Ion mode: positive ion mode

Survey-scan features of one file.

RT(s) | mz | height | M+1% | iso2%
375 | 319.652 | 3.4e3 | 30 | -
375 | 546.593 | 3.2e3 | - | -
376 | 600.349 | 1.2e4 | 29 | -
376 | 91.505 | 6.5e3 | - | -
376 | 256.128 | 3.8e3 | - | -
376 | 357.262 | 2.2e4 | 19 | -
376 | 336.312 | 1.3e4 | - | -
376 | 291.254 | 1.3e4 | 19 | -
376 | 757.467 | 1.2e4 | 38 | 12
376 | 538.248 | 8.6e3 | 42 | -
376 | 365.136 | 6.2e3 | - | -
376 | 555.235 | 5.0e3 | - | -
376 | 380.336 | 4.5e3 | - | -
376 | 265.600 | 4.0e3 | - | -
376 | 560.225 | 3.4e3 | - | -
376 | 467.207 | 3.3e3 | - | -
376 | 561.146 | 3.2e3 | - | -
376 | 329.208 | 3.1e3 | - | -
376 | 255.631 | 1.6e4 | - | -
376 | 335.278 | 1.4e4 | - | -
376 | 473.266 | 1.0e4 | - | -
376 | 490.224 | 9.7e3 | 23 | -
376 | 454.679 | 7.6e3 | - | -
376 | 282.277 | 6.7e3 | - | -
376 | 105.110 | 6.1e3 | - | -
376 | 736.519 | 3.2e3 | - | -
377 | 603.299 | 2.2e4 | 24 | -
377 | 433.232 | 6.1e3 | - | -
377 | 505.276 | 5.6e3 | 59 | -
377 | 618.246 | 5.3e3 | - | -
377 | 619.265 | 4.8e3 | - | -
377 | 945.520 | 4.5e3 | 47 | -
377 | 691.462 | 4.2e3 | - | -
377 | 247.637 | 3.9e3 | - | -
377 | 450.358 | 3.5e3 | - | -
377 | 692.483 | 3.3e3 | - | -
377 | 540.317 | 1.0e4 | 49 | -
377 | 486.798 | 9.9e3 | 60 | -
377 | 366.336 | 8.6e3 | 26 | -
377 | 602.273 | 8.3e3 | - | -
377 | 259.147 | 7.3e3 | - | -
377 | 586.302 | 7.2e3 | 38 | -
377 | 472.213 | 6.1e3 | - | -
377 | 474.748 | 4.8e3 | - | -
377 | 519.558 | 3.9e3 | - | -
377 | 375.202 | 3.4e3 | - | -
377 | 570.267 | 3.4e3 | - | -
377 | 486.296 | 1.6e4 | 62 | -
377 | 513.265 | 1.4e4 | - | -
377 | 598.279 | 1.4e4 | - | -
377 | 797.978 | 1.2e4 | 29 | -
377 | 752.943 | 8.2e3 | - | -
377 | 558.299 | 7.9e3 | - | -
377 | 993.116 | 7.2e3 | 39 | -
377 | 971.594 | 6.1e3 | 61 | 32
377 | 472.767 | 5.9e3 | - | -
377 | 792.424 | 5.5e3 | 84 | -
377 | 463.764 | 5.3e3 | 46 | -
377 | 760.926 | 3.8e3 | 84 | -
377 | 431.190 | 3.6e3 | - | -
377 | 787.979 | 3.5e3 | 96 | -
378 | 647.434 | 5.7e3 | - | -
378 | 506.277 | 3.6e3 | - | -
378 | 431.184 | 3.2e3 | - | -
378 | 518.732 | 2.0e4 | - | -
378 | 543.274 | 1.1e4 | - | -
378 | 485.779 | 1.0e4 | - | -
378 | 566.293 | 7.7e3 | - | -
378 | 291.618 | 7.6e3 | - | -
378 | 336.223 | 6.9e3 | - | -
378 | 685.388 | 6.3e3 | 38 | -
378 | 136.931 | 5.3e3 | - | -
378 | 143.953 | 5.0e3 | - | -
378 | 784.464 | 4.4e3 | - | -
378 | 444.367 | 4.4e3 | - | -
378 | 982.130 | 4.3e3 | 68 | -
378 | 729.417 | 4.0e3 | - | -
378 | 837.840 | 3.7e3 | 117 | -
378 | 499.579 | 2.1e4 | - | -
378 | 351.202 | 1.7e4 | 68 | -
378 | 522.796 | 1.7e4 | 36 | -
378 | 503.279 | 1.6e4 | - | -
378 | 297.149 | 1.4e4 | 32 | -
378 | 342.337 | 1.3e4 | 23 | -
378 | 482.736 | 1.3e4 | 42 | -
378 | 277.665 | 1.2e4 | 38 | -
378 | 507.557 | 1.1e4 | - | -
378 | 268.318 | 1.0e4 | - | -
378 | 997.674 | 9.3e3 | 43 | -
378 | 926.515 | 9.2e3 | 51 | -
378 | 478.554 | 8.3e3 | - | -
378 | 730.407 | 8.2e3 | 74 | -
378 | 260.661 | 8.0e3 | - | -
378 | 681.422 | 5.5e3 | 120 | -
378 | 290.176 | 5.4e3 | - | -
378 | 362.522 | 4.5e3 | - | -
378 | 361.852 | 4.4e3 | - | -
378 | 770.950 | 3.9e3 | 58 | -
378 | 831.431 | 3.3e3 | - | -
378 | 519.814 | 3.2e3 | - | -
